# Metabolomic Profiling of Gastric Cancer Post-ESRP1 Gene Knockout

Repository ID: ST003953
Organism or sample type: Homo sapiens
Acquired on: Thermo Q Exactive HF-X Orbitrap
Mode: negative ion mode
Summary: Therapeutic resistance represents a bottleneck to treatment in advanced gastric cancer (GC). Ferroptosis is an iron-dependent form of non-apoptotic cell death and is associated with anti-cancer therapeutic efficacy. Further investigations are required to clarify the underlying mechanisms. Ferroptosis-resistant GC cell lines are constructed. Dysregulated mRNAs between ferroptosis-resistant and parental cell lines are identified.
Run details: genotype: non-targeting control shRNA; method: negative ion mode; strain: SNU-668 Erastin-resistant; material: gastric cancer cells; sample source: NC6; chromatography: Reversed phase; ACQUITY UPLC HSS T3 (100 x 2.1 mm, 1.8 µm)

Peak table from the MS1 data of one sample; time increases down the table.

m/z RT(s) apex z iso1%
195.7600 243 2.9e5 - -
350.1351 243 3.6e5 - -
102.9557 244 2.2e6 - -
163.8965 244 6.3e5 - -
89.0078 244 3.1e5 - -
130.9826 245 1.6e6 - -
110.9249 245 1.8e6 - -
90.9871 245 7.0e5 - -
189.8699 245 5.1e5 - -
80.9737 245 3.1e6 - -
344.1822 245 2.3e6 1 18
92.9269 245 3.6e6 - -
110.9249 245 1.7e6 - -
159.9811 246 3.7e5 - -
92.9269 247 3.5e6 - -
128.8914 247 3.2e6 - -
401.2398 247 2.2e6 1 24
338.2446 247 9.8e5 1 19
110.9249 248 2.0e6 - -
197.8577 248 3.3e5 - -
92.9269 248 3.7e6 - -
80.9737 248 2.9e6 - -
91.0183 248 7.7e5 - -
96.9590 248 1.9e6 - -
104.9528 249 8.3e5 - -
223.8483 249 6.7e5 - -
110.9249 250 1.9e6 - -
243.1711 250 2.9e5 - -
80.9737 250 2.9e6 - -
111.0189 250 1.5e6 - -
108.9009 251 7.5e5 - -
89.0385 251 3.2e5 - -
110.9249 251 1.9e6 - -
495.2087 251 5.2e5 1 28
102.9557 252 2.3e6 - -
221.8512 252 7.9e5 - -
92.9269 252 3.8e6 - -
226.9655 252 9.5e5 - -
289.1014 252 9.3e5 1 17
844.8932 252 4.3e5 2 62
333.0911 252 3.5e5 - -
110.9249 253 1.9e6 - -
197.7560 253 3.4e5 - -
208.8364 253 2.8e5 - -
96.9590 253 2.0e6 - -
108.9009 253 8.1e5 - -
187.8728 253 7.8e5 - -
166.9235 253 3.1e5 - -
161.8490 253 3.8e5 - -
111.0189 253 1.5e6 - -
91.0059 254 3.0e5 - -
110.9249 254 2.1e6 - -
241.1190 254 1.8e6 1 15
644.2617 254 5.2e5 2 41
293.1142 255 1.4e6 1 19
1035.1616 256 6.3e5 - -
989.3607 256 5.7e5 2 96
1034.8272 256 7.1e5 1 39
221.8420 256 2.9e5 - -
112.9847 256 3.4e6 - -
757.3551 256 3.6e5 2 61
1034.4928 257 4.9e5 1 79
102.9557 257 2.4e6 - -
96.9590 257 1.9e6 - -
1042.4858 257 4.1e5 - -
94.9241 258 2.8e6 - -
110.9249 259 2.1e6 - -
111.0189 259 1.6e6 - -
786.8731 259 3.2e5 2 67
660.3094 259 2.9e5 2 71
82.9708 259 1.4e6 - -
108.9008 259 9.7e5 - -
89.0390 260 3.0e5 - -
751.3132 260 5.8e5 2 73
501.2842 260 3.1e5 1 38
436.1716 261 5.3e5 1 28
102.9557 261 2.4e6 - -
110.9249 262 2.2e6 - -
197.8584 262 3.0e5 - -
195.7598 262 2.7e5 - -
197.7558 263 3.2e5 - -
119.9459 263 1.3e6 - -
96.9590 263 1.9e6 - -
209.8332 264 2.9e6 - -
178.9770 264 1.2e6 - -
177.8440 264 9.0e5 - -
267.0733 264 8.1e5 - -
130.9826 264 1.6e6 - -
108.9008 264 8.7e5 - -
538.2870 265 4.3e5 - -
94.9239 265 2.9e6 - -
120.9538 265 1.6e6 - -
131.0703 266 5.1e5 - -
378.1665 266 2.7e5 - -
110.9249 267 2.3e6 - -
80.9737 267 3.6e6 - -
82.9708 267 1.4e6 - -
203.7985 267 3.3e5 - -
96.9685 267 1.1e6 - -
197.8583 267 3.3e5 - -
89.0387 267 3.0e5 - -
110.9249 268 2.4e6 - -
104.9528 268 9.3e5 - -
163.8458 268 4.1e5 - -
134.8640 268 4.0e5 - -
181.8380 268 3.6e5 - -
96.9590 269 1.9e6 - -
225.8454 269 2.9e5 - -
372.2135 269 3.8e5 - -
102.9557 270 2.3e6 - -
137.9440 270 4.9e5 - -
130.9826 270 1.5e6 - -
197.0974 270 5.4e5 - -
154.8976 271 5.6e5 - -
114.9193 271 4.7e5 - -
89.0387 271 3.2e5 - -
195.8606 271 2.7e5 - -
120.9538 271 1.6e6 - -
94.9240 271 3.1e6 - -
110.9249 271 2.4e6 - -
275.1036 271 6.9e5 - -
167.8331 271 2.7e5 - -
112.9845 272 3.6e6 - -
96.9590 273 1.7e6 - -
227.0379 273 5.8e5 - -
197.7561 273 3.7e5 - -
195.7608 273 3.0e5 - -
130.0863 273 1.9e6 - -
125.8721 273 5.0e5 - -
116.0706 274 7.0e5 - -
114.9876 274 5.3e5 - -
186.1129 274 3.3e6 1 11
110.9249 274 2.6e6 - -
197.8583 274 3.3e5 - -
112.9845 274 3.6e6 - -
96.9590 275 1.7e6 - -
117.9276 275 4.3e5 - -
130.9826 276 1.5e6 - -
102.9557 276 2.5e6 - -
111.0189 276 1.7e6 - -
287.1432 276 4.4e5 - -
209.0450 276 4.3e5 - -
277.1556 277 3.6e5 - -
358.1980 277 3.2e5 - -
112.9848 277 3.0e6 - -
111.0189 277 1.7e6 - -
80.9738 278 3.8e6 - -
89.0075 278 2.9e5 - -
514.3233 278 3.2e6 1 28
451.3283 278 9.1e5 1 30
110.9249 278 2.7e6 - -
120.9538 278 1.8e6 - -
211.8303 278 4.0e5 - -
165.0549 279 1.9e6 1 9
80.9738 280 3.4e6 - -
119.9459 281 1.5e6 - -
968.8855 281 4.0e5 2 60
211.1131 281 1.4e6 1 12
570.7985 281 6.7e5 2 60
111.0189 282 1.8e6 - -
259.8160 282 9.2e5 - -
150.9530 282 2.8e5 - -
967.8838 282 7.3e5 - -
80.9738 282 3.8e6 - -
94.9241 283 3.0e6 - -
968.3849 283 6.6e5 - -
372.2134 283 3.0e5 - -
112.9845 283 3.6e6 - -
160.9817 283 3.9e5 - -
132.9802 283 3.0e5 - -
130.9826 283 1.6e6 - -
89.0386 283 3.1e5 - -
197.8591 283 3.1e5 - -
108.9009 284 1.0e6 - -
358.1980 284 1.6e6 1 17
112.9845 285 3.7e6 - -
130.9826 285 1.6e6 - -
257.8189 286 2.5e6 - -
90.9991 286 3.4e5 - -
108.9008 286 1.1e6 - -
731.3460 286 3.1e5 - -
120.9538 287 1.9e6 - -
172.8416 287 4.7e5 - -
174.8387 287 5.1e5 - -
818.3236 287 3.3e5 1 45
171.8307 288 3.9e5 - -
102.9557 289 2.4e6 - -
96.9590 289 1.7e6 - -
116.9275 289 2.6e6 - -
119.9459 289 1.5e6 - -
110.9249 289 3.0e6 - -
89.0084 289 2.8e5 - -
112.9845 290 3.7e6 - -
197.8568 290 2.9e5 - -
93.0068 290 6.1e5 - -
203.8438 291 7.0e5 - -
700.7867 291 2.9e5 - -
94.9239 291 3.6e6 - -
130.9826 291 1.5e6 - -
745.2932 291 3.4e5 2 88
167.8330 291 3.1e5 - -
108.9009 291 1.1e6 - -
195.8604 291 2.8e5 - -
112.9845 291 3.7e6 - -
206.9721 291 3.6e5 - -
139.0061 292 3.8e5 - -
110.9249 292 3.0e6 - -
150.9530 292 2.8e5 - -
255.8219 292 2.7e6 - -
89.0083 292 3.0e5 - -
82.9708 293 1.6e6 - -
500.2717 293 3.5e5 - -
173.0811 294 1.1e6 1 9
116.9275 294 2.4e6 - -
111.0189 294 1.6e6 - -
197.8579 295 3.3e5 - -
498.3369 295 2.7e5 - -
110.9250 295 2.9e6 - -
120.9538 295 2.0e6 - -
104.9528 295 9.7e5 - -
204.0660 295 4.1e5 - -
108.9009 295 1.2e6 - -
112.9845 295 3.5e6 - -
112.9845 296 3.3e6 - -
358.1980 296 1.1e6 1 18
94.9239 297 3.6e6 - -
102.9557 297 2.6e6 - -
197.7548 298 3.2e5 - -
90.9867 298 8.3e5 - -
156.8946 298 4.1e5 - -
110.9249 299 3.1e6 - -
112.9845 299 3.3e6 - -
89.0387 300 3.0e5 - -
162.8767 300 2.7e5 - -
160.8786 300 2.7e5 - -
720.3543 300 4.0e5 2 59
112.9845 301 3.4e6 - -
693.7716 301 6.6e5 2 54
116.9275 301 2.5e6 - -
179.8411 301 8.5e5 - -
600.3885 301 4.0e5 1 44
108.9008 302 1.2e6 - -
236.0925 302 3.7e6 1 14
110.9250 302 3.4e6 - -
102.9876 302 3.9e5 - -
94.9239 303 3.8e6 - -
392.1823 304 3.2e5 - -
102.9557 304 2.7e6 - -
150.9531 305 3.0e5 - -
112.9845 305 3.5e6 - -
111.0189 306 1.7e6 - -
108.9009 306 1.4e6 - -
751.2853 306 4.4e5 2 98
110.9250 306 3.4e6 - -
130.0863 307 2.0e6 - -
307.1119 307 2.0e6 - -
229.1342 308 6.7e5 - -
134.8936 308 2.7e6 - -
102.9557 308 2.6e6 - -
247.0820 308 5.5e5 - -
308.1154 308 3.9e5 - -
275.1035 308 3.9e5 - -
195.7584 309 2.7e5 - -
144.0445 310 3.6e5 - -
112.9845 311 3.6e6 - -
392.1824 311 4.1e5 - -
311.9744 311 3.6e5 - -
110.8978 311 1.0e6 - -
110.9249 311 3.7e6 - -
102.9557 311 2.5e6 - -
108.9008 311 1.3e6 - -
90.9991 312 3.3e5 - -
150.9531 312 3.1e5 - -
110.9250 312 3.7e6 - -
96.9590 312 1.4e6 - -
557.3293 313 6.3e5 1 37
112.9845 313 3.4e6 - -
202.0901 314 3.8e5 - -
197.7571 314 3.1e5 - -
102.9557 315 2.7e6 - -
104.9528 316 1.0e6 - -
96.9590 316 1.2e6 - -
130.0863 316 1.9e6 - -
301.1588 317 1.1e6 1 20
217.1076 317 4.1e5 - -
110.9249 318 3.7e6 - -
112.9845 319 3.4e6 - -
927.4788 319 2.9e5 - -
102.9557 319 2.6e6 - -
237.0764 319 4.2e5 - -
112.9845 319 3.2e6 - -
108.9009 319 1.5e6 - -
134.8826 320 9.0e5 - -
127.8693 320 3.9e5 - -
130.0863 321 1.7e6 - -
96.9590 321 1.6e6 - -
148.9832 321 2.9e5 - -
110.9249 322 3.8e6 - -
112.9845 322 3.4e6 - -
102.9557 322 2.9e6 - -
264.1812 323 4.6e5 - -
196.9432 323 3.0e5 - -
150.9530 323 3.2e5 - -
130.0863 325 1.8e6 - -
146.8658 325 2.9e5 - -
131.9834 325 2.8e5 - -
112.9845 325 3.5e6 - -
925.9237 325 3.3e5 2 104
89.0385 325 3.1e5 - -
130.0863 326 1.8e6 - -
110.9249 327 3.8e6 - -
134.8936 328 2.8e6 - -
572.2528 328 6.3e5 2 61
111.9257 328 5.8e5 - -
90.9992 329 3.6e5 - -
154.8679 329 4.6e5 - -
228.8999 329 4.1e5 - -
234.9347 330 7.5e5 - -
114.9876 330 5.5e5 - -
197.7545 330 3.4e5 - -
148.9143 330 2.9e5 - -
217.0419 330 2.8e5 - -
112.9845 330 3.6e6 - -
224.9059 330 1.1e6 - -
226.0271 331 9.2e5 - -
241.0537 331 7.6e5 - -
150.9531 331 3.4e5 - -
228.0242 331 2.7e5 - -
108.9009 332 1.8e6 - -
772.3364 332 5.4e5 - -
140.9471 333 2.9e5 - -
248.8033 333 2.8e5 - -
377.9111 333 4.3e5 - -
184.9339 333 3.9e5 - -
259.8625 333 8.1e5 - -
144.9116 333 5.1e5 - -
144.8687 333 3.8e5 - -
182.9738 333 3.4e5 - -
114.9193 334 9.2e5 - -
330.9171 334 3.1e5 - -
112.9845 334 3.7e6 - -
102.9557 334 3.0e6 - -
243.8729 335 1.7e6 - -
169.8332 335 6.4e5 - -
168.9482 335 6.0e5 - -
167.8361 335 4.6e5 - -
186.9143 335 2.8e5 - -
131.8890 335 1.4e6 - -
159.9812 335 4.0e5 - -
244.9637 335 3.1e5 - -
211.9461 335 3.6e6 - -
121.9546 335 3.5e5 - -
170.8324 336 7.0e5 - -
367.8822 336 4.3e5 - -
270.8922 336 1.2e6 - -
321.2024 336 1.0e6 - -
232.9107 336 2.8e5 - -
272.8893 337 8.5e5 - -
182.8824 337 3.6e5 - -
170.8462 337 3.2e5 - -
168.8492 337 2.9e5 - -
246.8665 337 3.9e6 1 21
240.0429 337 3.0e6 1 11
310.8596 337 4.1e5 - -
335.9629 337 2.9e5 - -
304.8251 337 3.1e5 - -
310.7974 337 2.7e5 - -
273.8857 338 1.2e6 - -
298.9072 338 6.5e5 - -
189.1125 338 3.6e5 - -
251.9251 338 6.4e5 - -
263.8568 339 5.2e5 - -
300.8305 339 4.1e5 - -
106.9560 339 3.9e5 - -
120.9538 339 2.3e6 - -
248.8637 339 1.0e6 1 18
368.8780 339 9.2e5 - -
403.9287 339 3.7e5 - -
245.1391 339 3.4e5 - -
140.9237 339 3.1e5 - -
156.8649 339 2.9e5 - -
258.8928 340 6.9e5 - -
358.8496 340 5.1e5 1 37
253.9220 340 5.1e5 - -
312.8568 340 4.9e5 - -
356.8524 340 4.1e5 - -
151.9466 340 1.1e6 - -
366.8810 340 9.9e5 - -
236.9319 340 4.7e5 - -
168.8354 340 4.6e5 - -
198.8760 340 3.7e5 - -
348.8207 340 3.0e5 - -
112.9845 340 3.4e6 - -
149.9495 340 3.0e6 - -
160.9752 340 2.7e6 - -
152.9434 340 1.2e6 - -
226.9030 340 1.1e6 - -
104.9588 340 8.2e5 - -
92.9588 340 5.3e5 - -
369.8794 340 4.2e5 - -
